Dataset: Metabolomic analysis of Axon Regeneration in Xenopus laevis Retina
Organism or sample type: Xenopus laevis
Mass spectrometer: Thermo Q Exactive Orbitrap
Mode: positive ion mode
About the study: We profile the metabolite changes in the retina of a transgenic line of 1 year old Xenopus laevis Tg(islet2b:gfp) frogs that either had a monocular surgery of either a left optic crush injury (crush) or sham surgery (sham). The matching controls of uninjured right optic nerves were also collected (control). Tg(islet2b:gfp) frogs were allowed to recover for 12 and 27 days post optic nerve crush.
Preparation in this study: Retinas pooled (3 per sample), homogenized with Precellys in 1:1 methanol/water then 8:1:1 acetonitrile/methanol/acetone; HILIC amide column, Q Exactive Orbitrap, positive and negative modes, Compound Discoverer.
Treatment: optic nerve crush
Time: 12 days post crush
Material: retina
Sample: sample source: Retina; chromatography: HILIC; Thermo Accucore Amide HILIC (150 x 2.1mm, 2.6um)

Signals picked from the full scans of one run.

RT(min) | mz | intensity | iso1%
14.39 | 310.2737 | 4.1e5 | -
14.39 | 259.1512 | 4.0e5 | -
14.39 | 326.2533 | 4.0e5 | -
14.39 | 268.2632 | 3.9e5 | -
14.39 | 158.1174 | 3.9e5 | -
14.39 | 117.1024 | 3.9e5 | -
14.39 | 773.4437 | 3.9e5 | -
14.39 | 388.3930 | 3.9e5 | -
14.39 | 108.0578 | 3.9e5 | -
14.39 | 328.3205 | 3.9e5 | -
14.39 | 312.3620 | 3.7e5 | -
14.39 | 153.1288 | 3.7e5 | -
14.39 | 389.2504 | 3.6e5 | -
14.39 | 128.1434 | 3.6e5 | -
14.39 | 316.3208 | 3.6e5 | -
14.39 | 245.1356 | 3.6e5 | -
14.39 | 242.9250 | 3.6e5 | -
14.39 | 157.1698 | 3.5e5 | -
14.39 | 376.3570 | 3.5e5 | -
14.39 | 174.1851 | 3.5e5 | -
14.39 | 344.2942 | 3.5e5 | -
14.39 | 444.3309 | 3.5e5 | -
14.39 | 136.1120 | 3.5e5 | -
14.39 | 195.1225 | 3.4e5 | -
14.39 | 597.1312 | 3.3e5 | -
14.39 | 329.1928 | 3.3e5 | -
14.39 | 122.0732 | 3.2e5 | -
14.39 | 178.1224 | 3.2e5 | -
14.39 | 340.3205 | 3.2e5 | -
14.39 | 278.2323 | 3.1e5 | -
14.39 | 474.2913 | 3.1e5 | -
14.39 | 339.1197 | 3.1e5 | -
14.39 | 378.1975 | 3.1e5 | -
14.39 | 129.1023 | 3.1e5 | -
14.39 | 403.1926 | 3.0e5 | -
14.39 | 520.3320 | 3.0e5 | -
14.39 | 350.3260 | 3.0e5 | -
14.39 | 85.0766 | 2.9e5 | -
14.39 | 231.1200 | 2.9e5 | -
14.39 | 168.1130 | 2.9e5 | -
14.39 | 373.2191 | 2.9e5 | -
14.39 | 356.3152 | 2.9e5 | -
14.39 | 441.1761 | 2.8e5 | -
14.39 | 472.3628 | 2.8e5 | -
14.39 | 407.0491 | 2.8e5 | -
14.39 | 358.3463 | 2.8e5 | -
14.39 | 158.9639 | 2.7e5 | -
14.39 | 226.0118 | 2.7e5 | -
14.39 | 299.1825 | 2.6e5 | -
14.39 | 757.4694 | 2.6e5 | -
14.39 | 557.1785 | 2.6e5 | -
14.39 | 382.1923 | 2.6e5 | -
14.39 | 550.6277 | 2.5e5 | -
14.39 | 162.1276 | 2.4e5 | -
14.39 | 525.2872 | 2.3e5 | -
14.39 | 140.0681 | 2.3e5 | -
14.39 | 796.5411 | 2.2e5 | -
14.39 | 229.1408 | 2.2e5 | -
14.39 | 183.1490 | 2.2e5 | -
14.39 | 90.9771 | 2.1e5 | -
14.39 | 338.1414 | 2.1e5 | -
14.39 | 183.1621 | 2.1e5 | -
14.39 | 99.0921 | 2.1e5 | -
14.39 | 143.1178 | 2.1e5 | -
14.39 | 156.0420 | 2.0e5 | -
14.39 | 87.7049 | 2.0e5 | -
14.39 | 166.1073 | 2.0e5 | -
14.39 | 336.3101 | 2.0e5 | -
14.39 | 220.2057 | 1.9e5 | -
14.39 | 378.3573 | 1.9e5 | -
14.39 | 228.1956 | 1.9e5 | -
14.39 | 317.0487 | 1.9e5 | -
14.39 | 354.2841 | 1.8e5 | -
14.39 | 75.0941 | 1.8e5 | -
14.39 | 457.1316 | 1.8e5 | -
14.39 | 271.1301 | 1.8e5 | -
14.39 | 124.0757 | 1.8e5 | -
14.39 | 465.2607 | 1.8e5 | -
14.39 | 227.1250 | 1.8e5 | -
14.39 | 630.2673 | 1.7e5 | -
14.39 | 91.8625 | 1.6e5 | -
14.39 | 186.1486 | 1.5e5 | -
14.39 | 380.1766 | 1.5e5 | -
14.39 | 87.7025 | 1.5e5 | -
14.55 | 88.1125 | 1.2e6 | 4
14.55 | 352.1816 | 1.2e6 | 23
14.55 | 105.1106 | 1.1e6 | 3
14.55 | 102.1280 | 8.2e5 | 6
14.55 | 273.1666 | 6.1e5 | 11
14.55 | 324.1504 | 5.8e5 | 18
14.55 | 79.9902 | 5.3e5 | -
14.55 | 83.0609 | 5.0e5 | -
14.55 | 217.1042 | 3.6e5 | 8
14.55 | 132.1018 | 3.4e5 | -
14.55 | 337.1456 | 3.4e5 | 19
14.55 | 87.1002 | 3.3e5 | -
14.55 | 75.1003 | 2.6e5 | -
14.55 | 331.2083 | 2.0e5 | 14
14.55 | 313.1977 | 1.9e5 | 11
14.55 | 215.1250 | 1.8e5 | -
